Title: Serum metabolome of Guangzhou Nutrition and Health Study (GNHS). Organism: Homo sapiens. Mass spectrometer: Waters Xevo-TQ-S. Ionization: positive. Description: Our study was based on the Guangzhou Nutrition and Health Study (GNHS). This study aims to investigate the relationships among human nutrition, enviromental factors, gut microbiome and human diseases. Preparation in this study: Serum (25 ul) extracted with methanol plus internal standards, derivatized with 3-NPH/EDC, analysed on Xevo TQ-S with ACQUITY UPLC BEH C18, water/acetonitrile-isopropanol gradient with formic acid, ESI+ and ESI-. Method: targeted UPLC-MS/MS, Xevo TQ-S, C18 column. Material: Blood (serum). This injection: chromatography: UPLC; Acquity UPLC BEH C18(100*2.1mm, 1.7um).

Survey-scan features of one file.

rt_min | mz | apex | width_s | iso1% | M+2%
7.06 | 323.000 | 4.4e3 | 2 | - | -
7.09 | 423.300 | 9.4e3 | 4 | - | -
7.11 | 290.100 | 1.3e4 | 5 | - | -
7.15 | 300.100 | 2.0e3 | 1 | - | -
7.19 | 473.100 | 7.5e3 | 2 | - | -
7.22 | 423.300 | 2.3e4 | 2 | - | -
7.23 | 323.000 | 1.2e4 | 2 | - | -
7.24 | 325.100 | 2.8e6 | 4 | - | -
7.27 | 290.100 | 1.6e4 | 2 | - | -
7.39 | 290.100 | 3.4e3 | 2 | - | -
7.45 | 423.300 | 2.1e4 | 2 | - | -
7.46 | 300.100 | 1.7e4 | 3 | - | -
7.47 | 419.100 | 1.6e4 | 3 | - | -
7.48 | 451.100 | 3.7e3 | 1 | - | -
7.55 | 423.300 | 6.8e3 | 2 | - | -
7.57 | 286.000 | 1.6e5 | 4 | - | -
7.57 | 290.100 | 6.3e3 | 1 | - | -
7.58 | 286.100 | 3.2e4 | 3 | - | -
7.59 | 426.300 | 5.1e4 | 3 | - | -
7.60 | 423.300 | 7.4e3 | 1 | - | -
7.62 | 419.100 | 2.6e4 | 3 | - | -
7.62 | 323.000 | 4.2e3 | 1 | - | -
7.62 | 300.100 | 5.0e3 | 3 | - | -
7.64 | 290.100 | 3.7e3 | 3 | - | -
7.67 | 451.100 | 8.7e3 | 2 | - | -
7.69 | 290.100 | 4.9e3 | 2 | - | -
7.69 | 286.100 | 7.3e3 | 2 | - | -
7.77 | 459.200 | 1.8e5 | 3 | - | -
7.78 | 290.100 | 1.5e4 | 2 | - | -
7.81 | 426.300 | 2.6e7 | 3 | - | -
7.81 | 423.300 | 3.6e6 | 3 | - | -
7.83 | 473.100 | 2.9e3 | 1 | - | -
7.85 | 290.100 | 9.8e2 | 2 | - | -
7.88 | 286.100 | 8.3e3 | 1 | - | -
7.92 | 451.100 | 5.3e3 | 2 | - | -
7.92 | 290.100 | 5.3e3 | 4 | - | -
7.99 | 419.100 | 1.7e4 | 1 | - | -
8.02 | 290.100 | 8.8e3 | 2 | - | -
8.03 | 473.100 | 3.0e3 | 2 | - | -
8.04 | 419.100 | 2.1e4 | 2 | - | -
8.09 | 473.100 | 2.1e3 | 1 | - | -
8.11 | 290.100 | 1.3e4 | 3 | - | -
8.13 | 323.000 | 3.3e3 | 2 | - | -
8.13 | 286.000 | 6.2e4 | 3 | - | -
8.13 | 286.100 | 2.0e4 | 3 | - | -
8.14 | 423.300 | 4.7e3 | 2 | - | -
8.17 | 323.000 | 5.1e3 | 1 | - | -
8.18 | 419.100 | 7.2e3 | 2 | - | -
8.24 | 286.000 | 4.7e3 | 2 | - | -
8.27 | 300.100 | 5.6e3 | 3 | - | -
8.30 | 426.300 | 1.0e4 | 5 | - | -
8.31 | 451.100 | 4.1e3 | 2 | - | -
8.34 | 473.100 | 7.5e4 | 4 | - | -
8.35 | 286.100 | 2.4e4 | 2 | - | -
8.35 | 286.000 | 4.5e3 | 3 | - | -
8.38 | 426.300 | 9.1e3 | 2 | - | -
8.40 | 451.100 | 1.7e4 | 2 | - | -
8.40 | 290.100 | 1.2e4 | 3 | - | -
8.40 | 300.100 | 1.0e4 | 2 | - | -
8.44 | 473.100 | 4.5e3 | 4 | - | -
8.45 | 323.000 | 5.3e3 | 3 | - | -
8.51 | 426.300 | 4.9e3 | 2 | - | -
8.52 | 473.100 | 7.7e3 | 2 | - | -
8.56 | 419.100 | 1.1e4 | 2 | - | -
8.58 | 290.100 | 7.7e3 | 4 | - | -
8.58 | 426.300 | 4.2e3 | 3 | - | -
8.62 | 286.100 | 3.8e3 | 1 | - | -
8.68 | 451.100 | 9.2e4 | 3 | - | -
8.69 | 290.100 | 8.1e3 | 3 | - | -
8.71 | 419.100 | 2.4e4 | 3 | - | -
8.80 | 290.100 | 7.7e3 | 3 | - | -
8.86 | 426.300 | 6.4e3 | 5 | - | -
8.87 | 473.100 | 4.4e3 | 3 | - | -
8.93 | 286.100 | 9.3e3 | 3 | - | -
